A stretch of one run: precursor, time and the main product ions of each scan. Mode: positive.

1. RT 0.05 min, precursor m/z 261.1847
# S [>33%]
261.1847
# M [8-33%]
149.0254 205.1252
# W [<8%]
84.9388 94.0855 116.0541 150.0266 170.9502 186.1412 193.8771 206.2234

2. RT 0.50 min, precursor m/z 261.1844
# S [>33%]
261.1847
# M [8-33%]
149.0230
# W [<8%]
116.0543 127.0834 145.1031 205.1254 205.7563

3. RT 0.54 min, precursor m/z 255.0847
# S [>33%]
140.0682 255.0835
# M [8-33%]
85.0297 87.0454 90.9482 95.0503 97.0657 99.0456 109.0659 113.9651 118.9441 131.9971 132.9600 141.9801 153.0566 171.9839 172.9915 173.0148 177.0561 187.0080 189.9945 191.0249 193.0999 195.0757 195.1155 196.0986 213.9257 233.9858 239.1054
# W [<8%]
111.0819 124.0770 136.9542 177.0355 219.0677 229.0183 237.0752

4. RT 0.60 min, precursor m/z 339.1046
# S [>33%]
339.1047
# W [<8%]
85.0295 87.0452 95.0500 103.8984 113.9967 120.0821 123.0449 131.0828 133.9681 139.0757 143.0713 153.0922 166.0887 167.0712 185.0441 206.0955 207.0974 210.9693

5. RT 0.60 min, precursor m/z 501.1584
# S [>33%]
501.1576
# M [8-33%]
317.0839
# W [<8%]
106.1370 120.0816 135.1417 137.0611 140.0692 150.9479 184.1566 206.0576 207.0632 259.2313

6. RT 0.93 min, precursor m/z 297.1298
# S [>33%]
87.0450 89.0610 107.0502 109.0662 140.1451 178.0892 229.0185 253.1325 257.0142 281.1377
# M [8-33%]
85.9274 97.0656 99.0453 103.0401 107.0867 123.0439 127.0767 133.0876 143.0357 177.9935 192.7920 207.1244 217.0766 220.1002 234.9556 239.0918 241.1069 243.9977 252.9846 253.1079 254.9734 275.0266 276.0008 285.0304

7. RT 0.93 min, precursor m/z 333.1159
# S [>33%]
333.1154
# M [8-33%]
137.0614 155.0336
# W [<8%]
85.0298 86.0978 99.0452 103.0401 107.0865 109.1158 125.0973 127.0405 137.0247 139.0400 140.0691 143.1078 149.0613 167.0724 171.0670 172.8850 175.0362 199.0605 203.0247 255.0203 271.0663 289.0388

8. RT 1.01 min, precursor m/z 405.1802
# S [>33%]
217.0744 245.0694 303.0860
# M [8-33%]
151.0389 167.0725 177.0566 181.0526 199.0640 227.0625 227.0951 243.0278 246.0764 263.0802 359.1805
# W [<8%]
104.0719 123.0452 139.0407 140.0702 155.0713 218.0809 235.0885 341.1662

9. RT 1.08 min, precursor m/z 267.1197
# S [>33%]
95.0868 99.0452 195.0946 207.1020 209.0812 216.8940 244.8893 245.0144
# M [8-33%]
81.0709 83.0504 93.0708 95.0501 99.0814 101.0609 105.0710 107.0506 107.0864 109.0662 120.0815 121.0662 123.0450 123.0816 125.0610 127.0765 135.0814 136.0632 139.0405 147.0824 151.0758 163.0762 182.0276 196.0966 208.1038 249.1139 249.1530 251.1293

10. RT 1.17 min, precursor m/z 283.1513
# S [>33%]
89.0601 133.0876 239.1487
# M [8-33%]
99.0453 121.0293 177.1138 211.0974 225.1105 265.1466 267.1615
# W [<8%]
81.0708 85.0660 93.0711 95.0500 107.0867 109.0658 110.0330 111.0815 112.0884 123.0812 125.0608 151.0399 152.0463 152.0583 165.0910 183.0133 183.1023 193.0881 215.0612 223.0967 225.0761 226.1144 243.0564 253.0895 265.1086 267.1245

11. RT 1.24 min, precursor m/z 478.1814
# S [>33%]
159.0763 176.1028
# M [8-33%]
113.0727 303.0866
# W [<8%]
115.0875 123.0448 151.0405 160.0816 177.1071 304.0948

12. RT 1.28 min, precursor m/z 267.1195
# S [>33%]
195.0918 209.0822 244.8904 245.0148
# M [8-33%]
95.0505 95.0865 99.0458 109.0660 121.0667 123.0814 162.0930 196.0978 207.1030 216.8933 227.0015 249.1148
# W [<8%]
81.0712 93.0713 97.0663 105.0711 106.0663 107.0868 135.0819 136.0636 139.0404 184.9934 207.0669 208.0989 224.1293 251.1290

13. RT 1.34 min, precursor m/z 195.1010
# S [>33%]
89.0602 107.0858 149.0960 195.1038
# M [8-33%]
81.0711 83.0506 93.0704 95.0505 95.0870 99.0444 105.0713 107.0506 109.0650 109.9601 113.9651 121.0663 121.1027 123.0820 125.0611 131.0856 133.0874 133.1028 135.0441 135.0803 137.0598 139.0407 151.0407 151.0757 153.0910 172.9538 176.0726 177.0909 179.0691
# W [<8%]
91.0555 136.0490 151.1137

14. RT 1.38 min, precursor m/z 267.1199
# S [>33%]
195.0917 209.0782 245.0105
# M [8-33%]
99.0455 109.0666 207.1023 216.8931 244.8902
# W [<8%]
81.0710 83.0229 83.0503 93.0710 95.0504 95.0868 97.0660 106.0660 121.0660 123.0453 123.0818 135.0816 161.0970 165.0919 167.0714 173.0975 187.1148 189.1287 196.0969 199.0299 224.1279 225.1114 227.0040 234.9042 246.0190 249.1247 251.0937 251.1292

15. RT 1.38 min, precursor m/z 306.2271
# S [>33%]
86.0978 153.0931 225.1519
# M [8-33%]
85.0298 95.0507 99.0453 101.0608 103.0404 109.0662 127.0397 146.1191 149.0975 207.1404
# W [<8%]
90.0023 97.0574 109.1030 111.0814 171.1026 183.8237 208.1445 227.1899

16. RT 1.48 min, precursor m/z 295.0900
# S [>33%]
259.1149
# M [8-33%]
120.0810 129.0521 135.0457 166.0863 197.0815 260.1192
# W [<8%]
85.0297 103.0404 111.0818 136.0774 153.0543 277.1256 279.1279

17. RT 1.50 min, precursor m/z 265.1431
# S [>33%]
93.0704 95.0496 105.0714 109.0651 111.0444 119.0858 120.0810 121.0664 135.0804 145.1011 147.0804 159.0803 159.1168 161.0959 165.0910 173.0963 175.0752 175.1116 187.1118 201.1272 203.1065 211.1116 217.1223 229.1221 247.1326
# M [8-33%]
95.0860 99.0454 113.0600 123.0821 131.0872 157.1032 173.1324 189.0937 193.0857 207.1035 209.0781

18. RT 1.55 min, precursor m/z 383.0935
# S [>33%]
383.0917
# M [8-33%]
140.0680 215.0342 234.1240 252.1381
# W [<8%]
80.0541 85.0295 99.0453 123.0452 127.0398 185.0429 200.2471 205.9239 220.0736 221.0806 233.0456 246.0398 344.0003 357.6962 370.0911

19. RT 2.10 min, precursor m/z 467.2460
# S [>33%]
167.0701 177.0676 213.1152 281.1351 449.1760

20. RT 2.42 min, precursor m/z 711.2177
# S [>33%]
367.1148 549.1575 711.2093
# M [8-33%]
368.1178 550.1595
# W [<8%]
139.0404 181.0520 367.2168

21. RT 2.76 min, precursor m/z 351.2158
# S [>33%]
351.2201
# M [8-33%]
99.0444 107.0859 123.0806 125.0962 293.1784 335.1895
# W [<8%]
81.0704 85.0662 93.0703 95.0859 97.0653 101.0601 109.0650 111.0820 119.0858 121.1015 125.0600 133.1013 135.0822 137.0962 145.1029 149.0960 153.0909 163.1115 165.0908 167.1089 183.1015 195.1015 205.1220 209.1202 236.1392 251.1250 315.2005 333.1719 333.2112

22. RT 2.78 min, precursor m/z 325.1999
# S [>33%]
81.0714 83.0507 93.0715 95.0508 95.0872 97.0665 99.0457 107.0872 109.0666 109.1029 111.0823 123.0823 125.0980 127.0771 135.0824 137.0617 149.0983 151.0755 153.0932 163.0779 163.1142 165.0935 177.0938 181.0524 211.0788 263.1113 291.1069 309.1180
# M [8-33%]
85.0664 119.0874 121.1030 133.1030 137.0981 161.0984 291.2008 307.1964

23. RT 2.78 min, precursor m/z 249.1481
# S [>33%]
249.1506
# M [8-33%]
81.0713 93.0703 95.0496 95.0860 99.0445 105.0714 107.0858 109.0651 111.0808 119.0856 121.0650 123.0805 125.0963 127.0755 131.0855 133.1012 135.0822 145.1011 147.1168 149.0961 151.1118 159.0825 161.0961 163.1117 169.1245 173.0960 175.1142 187.0753 189.0913 189.1301 191.1059 204.0787 231.1019 231.1415 233.1535

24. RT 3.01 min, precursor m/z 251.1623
# S [>33%]
81.0714 85.0663 93.0715 95.0508 95.0871 99.0457 105.0352 105.0717 107.0872 109.0666 109.1029 111.0822 119.0873 121.0666 123.0823 125.0617 125.0980 133.1030 135.0824 145.1033 147.0826 147.1190 149.0984 159.1191 173.1352 175.1146 189.1306 191.1462 193.1255 211.0764 217.1261 229.0785 233.1174 233.1578 235.1328 247.0897

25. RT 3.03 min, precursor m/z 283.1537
# S [>33%]
95.0496 99.0444 121.0285 205.1223 223.1325 247.1326 265.1430 283.1569
# M [8-33%]
81.0704 85.0298 93.0703 95.0859 97.0652 101.0601 107.0858 109.0652 109.1027 111.0809 119.0856 123.0807 125.0613 125.0962 127.0753 127.1117 135.0823 137.0978 145.1010 155.1067 163.1116 165.0911 167.1089 179.1065 191.1066 231.1378 249.1519 266.1467

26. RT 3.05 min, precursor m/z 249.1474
# S [>33%]
249.1502
# M [8-33%]
81.0713 85.0662 93.0703 95.0506 95.0870 99.0455 105.0714 107.0859 109.0651 119.0858 121.0649 121.1012 123.0804 131.0856 133.1028 135.0822 145.1010 147.0803 147.1169 149.0959 159.0826 161.0960 163.1117 171.1167 173.0985 173.1323 175.1117 187.0752 189.1272 191.1062 231.1380 233.1571
# W [<8%]
157.1010 189.0907 191.1458

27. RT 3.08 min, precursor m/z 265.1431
# S [>33%]
99.0444 265.1413
# M [8-33%]
81.0705 85.0653 93.0703 95.0496 95.0870 97.0652 107.0858 109.0651 111.0807 119.0856 121.0652 121.1015 123.0805 131.0856 133.1012 135.0804 137.0978 145.1012 149.0962 151.0774 161.0960 163.1117 167.1090 187.1115 189.1299 191.1064 205.0859 205.1220 209.1169 231.1379 233.1147 247.1367 249.1119 249.1482

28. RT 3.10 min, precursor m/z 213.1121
# S [>33%]
97.1016 107.0858 125.0962 167.1067 213.1152
# M [8-33%]
79.0548 81.0704 83.0498 83.0869 91.0547 93.0704 95.0860 97.0653 99.0444 109.0653 109.1015 111.0808 119.0858 121.1013 123.0806 125.0600 126.1010 131.0856 133.1012 135.0804 141.0928 149.0961 150.0629 151.1118 153.0910 167.0706 169.0860 171.1017 177.0910 195.1019 196.1362

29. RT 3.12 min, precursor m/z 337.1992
# S [>33%]
337.1977
# W [<8%]
81.0705 83.0497 85.0653 93.0704 95.0506 95.0870 97.0651 99.0444 105.0715 107.0859 109.0650 109.1028 111.0809 119.0859 121.1013 123.0806 125.0599 125.0962 127.0769 133.1028 135.0805 137.0613 137.0961 139.0755 141.0909 145.1030 149.0961 151.0773 153.0912 161.0963 165.0931 167.1070 301.1839 319.1946 321.1746

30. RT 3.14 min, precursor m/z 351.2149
# S [>33%]
81.0704 85.0654 93.0704 95.0506 95.0860 99.0445 99.0808 101.0601 105.0704 107.0858 109.0651 111.0807 119.0860 121.1014 123.0807 125.0598 125.0962 127.0755 133.1013 135.0822 147.1171 149.0961 153.0910 163.1116 165.0909 167.1068 183.1040 235.0939 251.1249 293.1406 293.1771 333.2101 335.1887
# M [8-33%]
109.1028 315.2006 333.1720

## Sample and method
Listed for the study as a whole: Homo sapiens, environmental samples
Mass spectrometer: Orbitrap (Q-Exactive)
Study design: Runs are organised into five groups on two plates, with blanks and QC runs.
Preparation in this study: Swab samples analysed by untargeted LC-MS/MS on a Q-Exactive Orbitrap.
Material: swab
